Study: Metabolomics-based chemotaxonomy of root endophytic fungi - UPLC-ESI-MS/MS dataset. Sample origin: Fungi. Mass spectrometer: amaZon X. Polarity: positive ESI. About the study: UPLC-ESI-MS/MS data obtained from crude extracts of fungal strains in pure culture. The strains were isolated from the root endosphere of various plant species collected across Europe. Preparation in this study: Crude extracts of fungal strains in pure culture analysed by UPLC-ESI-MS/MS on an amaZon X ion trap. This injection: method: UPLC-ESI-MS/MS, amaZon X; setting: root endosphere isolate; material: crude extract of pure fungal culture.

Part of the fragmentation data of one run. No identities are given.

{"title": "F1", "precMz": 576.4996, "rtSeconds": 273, "peak_mz": [183.092, 211.091, 223.176, 251.115, 252.173, 326.146, 327.249, 433.234, 439.313, 461.227, 462.228, 503.086, 530.881, 559.132], "rel_int": [16, 36, 5, 46, 6, 65, 7, 6, 9, 100, 17, 4, 4, 6]}

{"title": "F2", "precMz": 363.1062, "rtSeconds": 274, "peak_mz": [187.102, 257.096, 259.124, 275.118, 281.211, 287.128, 291.137, 309.097, 327.177, 328.188, 343.170, 343.997, 345.153, 346.151], "rel_int": [18, 15, 13, 17, 14, 12, 12, 24, 70, 18, 41, 16, 100, 12]}

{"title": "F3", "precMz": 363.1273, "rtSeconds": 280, "peak_mz": [187.092, 239.115, 257.122, 259.117, 275.101, 281.175, 287.141, 305.139, 309.157, 325.130, 327.164, 343.127, 344.123, 345.160], "rel_int": [13, 18, 15, 20, 15, 13, 14, 13, 34, 29, 78, 100, 17, 85]}

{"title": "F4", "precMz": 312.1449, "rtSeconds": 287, "peak_mz": [115.087, 117.083, 121.042, 143.037, 145.064, 162.048, 176.089, 177.032, 178.080, 188.061, 192.032, 218.045, 267.071, 295.116], "rel_int": [8, 17, 9, 15, 100, 17, 14, 87, 9, 41, 8, 39, 8, 11]}

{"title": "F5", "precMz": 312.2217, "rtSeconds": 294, "peak_mz": [117.070, 145.066, 177.007, 188.049, 209.028, 218.060, 250.161, 275.037, 283.074, 292.105, 293.087, 294.083, 295.097, 296.995], "rel_int": [21, 100, 69, 58, 29, 38, 21, 26, 22, 51, 58, 37, 33, 22]}

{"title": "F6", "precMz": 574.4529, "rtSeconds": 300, "peak_mz": [445.004, 486.001, 487.043, 487.978, 512.993, 528.102, 529.090, 530.018, 530.988, 532.005, 545.016, 555.971, 557.013, 558.049], "rel_int": [5, 61, 22, 3, 4, 4, 5, 100, 24, 12, 4, 8, 3, 5]}

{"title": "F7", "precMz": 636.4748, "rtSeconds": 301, "peak_mz": [367.932, 460.011, 466.899, 468.831, 477.972, 507.998, 513.931, 587.866, 589.860, 591.258, 617.887, 618.889, 619.205, 619.838], "rel_int": [30, 19, 58, 25, 50, 100, 33, 21, 18, 33, 66, 24, 45, 28]}

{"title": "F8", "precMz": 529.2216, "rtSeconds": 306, "peak_mz": [207.032, 219.018, 294.953, 310.963, 312.000, 322.998, 324.007, 470.046, 482.995, 485.017, 486.021, 487.008, 510.999, 512.012], "rel_int": [5, 6, 8, 23, 4, 100, 21, 4, 4, 24, 7, 5, 25, 6]}

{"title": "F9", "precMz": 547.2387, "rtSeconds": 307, "peak_mz": [322.997, 441.106, 459.131, 485.064, 486.066, 503.075, 504.069, 511.025, 512.015, 517.051, 518.025, 529.007, 529.998, 530.973], "rel_int": [8, 3, 3, 100, 29, 9, 4, 7, 4, 3, 3, 68, 18, 4]}

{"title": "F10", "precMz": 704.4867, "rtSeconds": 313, "peak_mz": [492.991, 513.066, 514.006, 529.032, 530.033, 531.038, 532.085, 533.020], "rel_int": [5, 15, 4, 100, 27, 89, 25, 6]}

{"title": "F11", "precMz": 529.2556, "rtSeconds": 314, "peak_mz": [229.104, 302.120, 310.936, 322.945, 323.957, 371.166, 376.208, 467.089, 485.034, 485.992, 510.091, 511.009, 512.020, 512.237], "rel_int": [100, 28, 14, 41, 16, 6, 32, 10, 12, 7, 7, 22, 9, 7]}

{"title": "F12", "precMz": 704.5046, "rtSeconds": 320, "peak_mz": [492.962, 494.083, 511.003, 513.140, 514.004, 517.081, 529.052, 530.069, 531.072, 532.037, 533.056], "rel_int": [2, 2, 3, 8, 3, 2, 90, 22, 100, 27, 6]}

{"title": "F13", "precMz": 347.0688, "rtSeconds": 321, "peak_mz": [187.117, 203.153, 221.108, 249.134, 265.134, 271.147, 287.151, 293.146, 309.130, 311.160, 327.174, 328.179, 329.193, 330.168], "rel_int": [7, 6, 18, 18, 9, 7, 7, 8, 7, 27, 31, 7, 100, 12]}

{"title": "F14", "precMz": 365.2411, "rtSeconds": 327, "peak_mz": [187.154, 189.161, 191.139, 201.130, 221.120, 275.091, 293.149, 311.168, 312.172, 329.179, 330.167, 345.196, 347.169, 348.179], "rel_int": [9, 6, 4, 5, 5, 4, 12, 21, 6, 71, 20, 14, 100, 16]}

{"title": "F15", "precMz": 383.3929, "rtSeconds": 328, "peak_mz": [189.173, 311.160, 312.214, 329.205, 330.211, 347.180, 348.208, 364.215, 365.204, 366.191], "rel_int": [3, 7, 3, 30, 11, 78, 20, 2, 100, 17]}

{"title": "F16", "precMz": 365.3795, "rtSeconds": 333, "peak_mz": [187.112, 189.167, 205.108, 221.117, 249.089, 293.209, 311.179, 312.199, 329.186, 330.175, 347.166, 348.183], "rel_int": [4, 9, 2, 3, 2, 2, 10, 3, 57, 13, 100, 16]}

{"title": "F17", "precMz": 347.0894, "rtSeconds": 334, "peak_mz": [147.142, 185.115, 187.127, 189.142, 203.108, 205.172, 221.150, 249.161, 275.160, 293.175, 311.170, 327.177, 329.190, 330.185], "rel_int": [6, 5, 11, 18, 5, 4, 7, 5, 5, 12, 33, 11, 100, 11]}

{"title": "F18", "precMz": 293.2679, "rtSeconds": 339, "peak_mz": [213.119, 229.098, 231.093, 239.062, 247.078, 257.051, 258.071, 275.025, 276.035], "rel_int": [3, 5, 3, 12, 4, 100, 13, 94, 11]}

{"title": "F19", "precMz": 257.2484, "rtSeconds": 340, "peak_mz": [182.988, 196.999, 197.979, 201.008, 201.172, 210.985, 214.038, 215.067, 225.010, 229.028, 230.029, 238.998, 241.991, 243.009], "rel_int": [19, 12, 8, 44, 9, 21, 5, 10, 22, 74, 5, 100, 10, 15]}

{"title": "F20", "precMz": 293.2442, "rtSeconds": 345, "peak_mz": [203.077, 229.059, 231.100, 239.013, 247.059, 257.047, 258.053, 275.049, 276.047], "rel_int": [3, 6, 5, 9, 6, 95, 11, 100, 10]}

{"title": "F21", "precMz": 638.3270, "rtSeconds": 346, "peak_mz": [478.011, 478.989, 504.013, 522.059, 540.031, 558.039, 559.031, 560.007, 602.001, 602.994, 604.005, 620.015, 621.006, 622.042], "rel_int": [8, 5, 8, 7, 7, 24, 13, 5, 25, 9, 4, 100, 31, 6]}

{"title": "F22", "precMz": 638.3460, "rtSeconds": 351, "peak_mz": [478.039, 503.973, 540.038, 541.058, 558.039, 559.027, 560.029, 584.979, 601.990, 603.032, 619.067, 620.036, 620.994, 622.006], "rel_int": [7, 7, 14, 5, 19, 11, 4, 4, 21, 8, 6, 100, 34, 12]}

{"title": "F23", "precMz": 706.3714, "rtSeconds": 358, "peak_mz": [343.110, 398.346, 399.329, 513.088, 529.036, 530.008, 531.041, 532.053, 533.065, 560.343, 561.337, 686.086, 687.146, 688.062], "rel_int": [16, 32, 9, 12, 87, 33, 100, 25, 9, 97, 28, 14, 12, 20]}

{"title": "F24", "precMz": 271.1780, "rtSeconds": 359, "peak_mz": [200.991, 209.015, 211.117, 214.084, 215.024, 215.983, 225.183, 227.032, 229.053, 242.983, 244.004, 245.014, 251.177, 253.160], "rel_int": [7, 4, 4, 4, 41, 4, 11, 39, 4, 100, 4, 31, 11, 7]}

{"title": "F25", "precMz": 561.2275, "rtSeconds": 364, "peak_mz": [313.990, 324.987, 325.976, 453.028, 471.047, 480.956, 496.977, 499.018, 499.946, 501.001, 514.980, 525.126, 543.017, 544.015], "rel_int": [15, 52, 27, 17, 31, 18, 44, 25, 12, 10, 53, 14, 100, 29]}

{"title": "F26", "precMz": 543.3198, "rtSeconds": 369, "peak_mz": [279.015, 325.021, 326.001, 326.969, 469.035, 497.067, 499.051, 500.107, 507.000, 515.042, 525.007, 526.018, 527.033], "rel_int": [5, 100, 21, 3, 4, 8, 14, 4, 2, 10, 19, 7, 2]}

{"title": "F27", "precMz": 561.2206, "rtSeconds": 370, "peak_mz": [325.008, 453.074, 471.105, 481.049, 497.023, 498.027, 499.078, 515.053, 516.015, 517.078, 525.033, 542.033, 542.994, 544.034], "rel_int": [58, 21, 15, 15, 34, 13, 34, 66, 23, 11, 11, 10, 100, 29]}

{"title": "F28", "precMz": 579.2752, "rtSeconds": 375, "peak_mz": [443.080, 445.118, 471.050, 472.063, 473.074, 487.043, 515.071, 517.053, 533.008, 533.989, 534.984, 542.988, 561.033, 562.018], "rel_int": [3, 3, 11, 3, 7, 9, 8, 5, 100, 28, 6, 3, 11, 4]}

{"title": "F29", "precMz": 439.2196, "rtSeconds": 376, "peak_mz": [273.007, 274.013, 375.075, 379.083, 381.033, 397.075, 401.124, 403.118, 405.148, 406.168, 419.169, 420.200, 421.094, 422.040], "rel_int": [100, 15, 14, 20, 11, 34, 17, 21, 53, 15, 29, 10, 42, 11]}

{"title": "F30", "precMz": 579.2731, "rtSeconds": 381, "peak_mz": [445.088, 471.086, 473.102, 487.100, 499.081, 505.063, 515.021, 517.070, 533.011, 533.983, 534.984, 542.964, 561.012, 561.997], "rel_int": [5, 15, 9, 12, 5, 5, 6, 17, 100, 24, 5, 5, 20, 6]}
